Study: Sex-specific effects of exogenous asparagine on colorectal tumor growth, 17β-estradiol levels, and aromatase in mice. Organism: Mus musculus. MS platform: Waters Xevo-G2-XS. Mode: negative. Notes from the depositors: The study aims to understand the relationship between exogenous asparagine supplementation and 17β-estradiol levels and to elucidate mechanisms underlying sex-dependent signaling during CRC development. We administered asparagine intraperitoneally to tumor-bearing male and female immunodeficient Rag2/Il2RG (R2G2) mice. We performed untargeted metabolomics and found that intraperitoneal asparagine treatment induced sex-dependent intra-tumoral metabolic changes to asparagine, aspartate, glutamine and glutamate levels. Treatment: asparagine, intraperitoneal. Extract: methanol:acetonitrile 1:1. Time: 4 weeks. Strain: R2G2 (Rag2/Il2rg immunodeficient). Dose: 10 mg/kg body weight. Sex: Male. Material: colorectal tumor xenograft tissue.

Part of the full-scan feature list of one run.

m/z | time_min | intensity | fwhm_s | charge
188.985 | 0.37 | 3.0e4 | 3 | 1
489.276 | 0.37 | 2.9e4 | 2 | 1
368.976 | 0.38 | 3.0e5 | 3 | 1
412.965 | 0.38 | 5.4e4 | 3 | 1
335.057 | 0.38 | 1.8e4 | 3 | 1
330.980 | 0.38 | 1.6e4 | 2 | 1
314.956 | 0.38 | 1.0e4 | 3 | 1
280.983 | 0.38 | 2.7e4 | 2 | -
172.990 | 0.39 | 3.6e5 | 3 | 1
421.225 | 0.39 | 5.2e4 | 3 | 1
180.987 | 0.39 | 2.4e4 | 3 | 1
187.005 | 0.39 | 1.5e4 | 3 | -
293.180 | 0.40 | 2.1e5 | 3 | 1
230.984 | 0.40 | 4.4e4 | 3 | 1
337.204 | 0.40 | 4.3e4 | 3 | 1
130.991 | 0.40 | 1.7e4 | 3 | -
194.987 | 0.40 | 1.0e4 | 3 | -
465.304 | 0.40 | 1.4e6 | 3 | 1
265.147 | 0.40 | 5.7e5 | 3 | 1
321.043 | 0.41 | 3.0e5 | 3 | 1
309.172 | 0.41 | 1.1e5 | 3 | 1
381.231 | 0.41 | 3.0e4 | 3 | 1
465.691 | 0.41 | 2.0e4 | 2 | 1
168.987 | 0.41 | 1.3e4 | 3 | 1
463.286 | 0.41 | 1.1e4 | 3 | 1
473.281 | 0.41 | 8.4e5 | 2 | 1
353.200 | 0.41 | 8.4e4 | 3 | 1
209.065 | 0.41 | 2.3e4 | 3 | 1
473.504 | 0.42 | 2.3e4 | 2 | -
425.256 | 0.42 | 1.7e4 | 3 | 1
397.224 | 0.42 | 4.2e4 | 3 | 1
126.904 | 0.42 | 4.0e4 | 3 | -
253.016 | 0.42 | 1.1e4 | 2 | 1
339.531 | 0.44 | 2.4e4 | 2 | 1
441.250 | 0.44 | 1.8e4 | 3 | 1
340.309 | 0.44 | 1.3e4 | 2 | -
665.387 | 0.44 | 1.0e4 | 3 | 1
339.199 | 0.44 | 1.8e6 | 3 | 1
212.001 | 0.44 | 4.2e5 | 3 | 1
417.209 | 0.44 | 3.2e4 | 3 | 1
325.183 | 0.45 | 2.5e6 | 3 | 1
325.510 | 0.45 | 5.7e4 | 3 | -
326.292 | 0.45 | 4.6e4 | 1 | -
326.514 | 0.45 | 2.3e4 | 2 | -
637.358 | 0.45 | 2.1e4 | 2 | 1
651.375 | 0.45 | 1.8e4 | 3 | 1
249.149 | 0.45 | 1.8e4 | 3 | -
659.339 | 0.45 | 1.5e4 | 3 | 1
313.348 | 0.45 | 1.4e4 | 2 | -
673.354 | 0.45 | 1.1e4 | 3 | 1
328.183 | 0.45 | 1.1e4 | 3 | 1
311.170 | 0.45 | 3.2e6 | 3 | 1
311.488 | 0.45 | 9.0e4 | 3 | 1
312.352 | 0.45 | 6.1e4 | 2 | -
183.011 | 0.45 | 5.9e4 | 3 | 1
250.142 | 0.45 | 2.0e4 | 3 | 1
623.343 | 0.45 | 1.7e4 | 2 | 1
645.326 | 0.45 | 1.3e4 | 2 | 1
485.276 | 0.45 | 1.0e4 | 3 | 1
297.152 | 0.46 | 1.8e6 | 2 | 1
297.462 | 0.46 | 3.1e4 | 2 | 1
323.167 | 0.47 | 2.1e4 | 3 | 1
653.301 | 0.48 | 9.4e4 | 2 | 1
661.505 | 0.49 | 4.5e4 | 4 | 1
689.533 | 0.49 | 2.3e4 | 4 | 1
699.075 | 0.49 | 1.7e4 | 2 | 1
625.058 | 0.49 | 1.5e4 | 3 | 1
687.518 | 0.49 | 1.4e4 | 4 | 1
685.504 | 0.49 | 1.1e4 | 4 | 1
569.145 | 0.49 | 1.0e4 | 3 | 1
663.518 | 0.50 | 9.7e4 | 4 | 1
681.294 | 0.50 | 4.2e4 | 3 | 1
666.538 | 0.50 | 2.8e4 | 4 | -
543.055 | 0.50 | 1.5e4 | 3 | 1
695.309 | 0.50 | 1.4e4 | 4 | 1
485.069 | 0.51 | 1.1e5 | 2 | 1
667.544 | 0.51 | 2.2e4 | 2 | -
387.032 | 0.51 | 1.4e4 | 3 | 1
548.062 | 0.51 | 1.0e4 | 2 | 1
301.253 | 0.51 | 1.5e4 | 2 | 1
717.406 | 0.51 | 1.1e4 | 2 | 1
233.154 | 0.52 | 9.8e5 | 2 | 1
695.693 | 0.52 | 4.0e4 | 2 | -
245.190 | 0.52 | 1.5e4 | 3 | -
403.064 | 0.52 | 1.3e4 | 3 | 1
261.221 | 0.52 | 1.3e4 | 2 | 1
695.427 | 0.53 | 1.4e6 | 3 | 1
205.158 | 0.53 | 1.1e5 | 3 | 1
665.535 | 0.53 | 8.6e4 | 4 | -
637.503 | 0.53 | 8.2e4 | 4 | 1
639.519 | 0.53 | 7.1e4 | 4 | 1
651.517 | 0.53 | 4.3e4 | 4 | 1
653.535 | 0.53 | 4.3e4 | 4 | 1
677.535 | 0.53 | 4.2e4 | 4 | 1
679.549 | 0.53 | 3.8e4 | 4 | 1
667.549 | 0.53 | 2.3e4 | 4 | -
635.488 | 0.53 | 2.2e4 | 4 | 1
758.420 | 0.53 | 2.2e4 | 2 | 1
693.409 | 0.53 | 1.9e4 | 3 | 1
675.519 | 0.53 | 1.9e4 | 4 | 1
